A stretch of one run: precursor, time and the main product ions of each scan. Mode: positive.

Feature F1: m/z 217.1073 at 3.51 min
other peaks:
157.0366 157.0875 186.9437 198.9578
main peaks:
200.9434 217.1046

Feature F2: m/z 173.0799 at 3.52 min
main peaks:
97.9968 115.0499 173.0799

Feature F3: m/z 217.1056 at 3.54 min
other peaks:
133.9899 157.0822 173.1009 182.0722 183.1006 197.9956
main peaks:
105.0349 185.0806 217.1054

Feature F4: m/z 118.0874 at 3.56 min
other peaks:
117.9563
main peaks:
118.0368 118.0875

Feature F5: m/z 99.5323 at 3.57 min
other peaks:
79.0412
main peaks:
81.0021 82.8809 88.0239 97.0272

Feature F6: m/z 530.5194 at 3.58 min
main peaks:
165.9224 188.9822 235.1184 245.9084 309.9014 311.1848 324.8494 368.9672 370.2984 377.9350 406.8654 438.3058 456.8228 492.9583 495.1171 498.4888 502.3004 507.4621 507.4995 508.0070 519.0379 528.2583

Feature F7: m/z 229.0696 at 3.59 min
other peaks:
175.9639 209.9508
main peaks:
152.9432 191.0066 229.0678

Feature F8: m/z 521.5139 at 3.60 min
main peaks:
90.0673 167.0222 308.9014 350.3155 359.8844 370.8213 393.9600 426.8382 428.8008 431.3395 450.2336 451.5032 454.9296 467.7814 483.2317 486.8246 498.4919 499.0086 499.3869 507.5032 508.5098 509.7861

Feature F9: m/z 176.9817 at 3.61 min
main peaks:
133.0339 158.9733 174.9751

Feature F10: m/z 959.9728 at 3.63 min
other peaks:
325.1488 614.8215 624.6765 641.4391 751.5962 777.7369 820.1819 885.9088 909.6093 922.0177 944.6097
main peaks:
208.9839 452.8351 480.8468 558.7358 650.7071 684.7084 731.1935 751.6812 794.4068 859.8142 959.9700

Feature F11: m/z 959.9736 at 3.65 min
other peaks:
583.3369 696.7233 699.1554 699.6119 756.6650 921.4887 923.4502 948.2382 957.9855
main peaks:
479.0273 644.3895 657.9726 756.1685 768.1868 820.6967 878.6174 949.9725 959.9706

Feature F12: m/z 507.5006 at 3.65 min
main peaks:
89.0556 168.9786 291.9366 299.8951 311.9462 320.9054 370.8985 420.3519 426.7842 428.8424 432.8651 433.8130 438.8627 442.4883 444.2008 452.8769 480.4900 498.4941 498.9937 500.8485 504.8275 507.4978

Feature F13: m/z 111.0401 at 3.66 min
main peaks:
88.0259 97.0275 99.0126

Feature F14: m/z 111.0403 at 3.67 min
main peaks:
74.9804 79.0171 87.0056 88.0251 90.8811 90.8993 92.9440 97.0320 99.0095

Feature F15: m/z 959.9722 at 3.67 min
other peaks:
319.9412 433.9473 445.8683 496.9598 498.3592 577.2670 619.7899 680.6893 695.7322 709.7151 734.6463 767.1083 830.2793 836.6019 957.9999
main peaks:
849.6221 941.3943 959.9630

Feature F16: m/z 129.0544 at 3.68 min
main peaks:
84.0369 129.0519

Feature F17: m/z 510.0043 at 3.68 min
main peaks:
260.8268 283.9618 285.8333 290.8387 315.1722 320.9220 330.8354 345.8578 353.8578 411.9786 437.7903 443.7818 444.3039 445.7884 451.5031 464.8639 477.8108 498.4829 498.5409 499.0101 507.4942 508.0026

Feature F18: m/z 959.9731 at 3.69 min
other peaks:
336.9220 673.1961 680.7590 697.6288 701.6387 728.3353 800.6783 841.1344 871.0406 890.7753 915.9515 949.9792 957.9784
main peaks:
312.9594 587.4819 704.3635 820.2225 959.9622

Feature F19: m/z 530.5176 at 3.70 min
main peaks:
103.0772 276.8781 339.3849 351.3994 360.0022 374.9001 389.8742 395.4796 401.8128 413.8071 423.8651 432.8182 433.2578 434.8302 489.8886 493.8097 504.8386 507.5031 516.5142 519.0070 519.5181 520.0222

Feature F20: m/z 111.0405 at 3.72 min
main peaks:
88.0257 91.0288 99.9880

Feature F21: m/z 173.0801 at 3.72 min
main peaks:
149.0659 155.9993 156.9601 173.0784

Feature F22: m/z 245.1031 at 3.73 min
other peaks:
202.9780 243.1163
main peaks:
228.9635 239.9340 245.1038

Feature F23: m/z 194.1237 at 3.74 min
other peaks:
192.0000
main peaks:
106.0716 156.9582 158.9666 164.9803 170.9513 174.9835 176.9807 179.0905

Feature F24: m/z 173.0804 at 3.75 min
main peaks:
141.0491 154.9556 155.1090 173.0786

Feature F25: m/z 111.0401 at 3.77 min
main peaks:
76.0384 79.0176 79.1058 88.0246 90.0051 91.0192 96.0142 100.0303

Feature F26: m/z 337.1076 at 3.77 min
main peaks:
189.0355 201.0494 215.0193 227.8634 233.8680 244.1047 276.9118 284.8649 299.1919 319.9041 320.9328

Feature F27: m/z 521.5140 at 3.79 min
main peaks:
177.1150 226.8457 236.9664 250.8613 294.8929 387.1203 395.4884 404.9920 441.2235 452.0042 474.8002 498.4886 504.0055 507.5003 508.0019 511.4981 512.8246 516.0747 516.5015 518.5276 519.0108 519.5136

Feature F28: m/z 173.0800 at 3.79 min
other peaks:
126.9008 155.9885
main peaks:
110.1076 114.0932 173.0790

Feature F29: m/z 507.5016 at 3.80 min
main peaks:
81.0699 304.8230 320.9828 327.9864 352.8665 363.9186 372.9105 387.8849 392.8270 395.3523 395.9875 405.8585 409.9861 436.9681 450.8185 451.4962 456.8252 483.9019 486.2617 489.5496 498.4949 507.5013

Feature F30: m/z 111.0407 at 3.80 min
other peaks:
107.4410
main peaks:
90.5254 98.5123 99.5317

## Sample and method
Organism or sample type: Homo sapiens
Instrument: maXis
Preparation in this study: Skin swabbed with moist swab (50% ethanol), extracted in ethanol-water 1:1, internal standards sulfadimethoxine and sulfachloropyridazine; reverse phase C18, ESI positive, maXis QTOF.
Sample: material: facial skin swab; method: C18 reverse phase, ESI positive, maXis; extract: ethanol-water 1:1; clinical group: healthy
Study: Shiseido skin samples
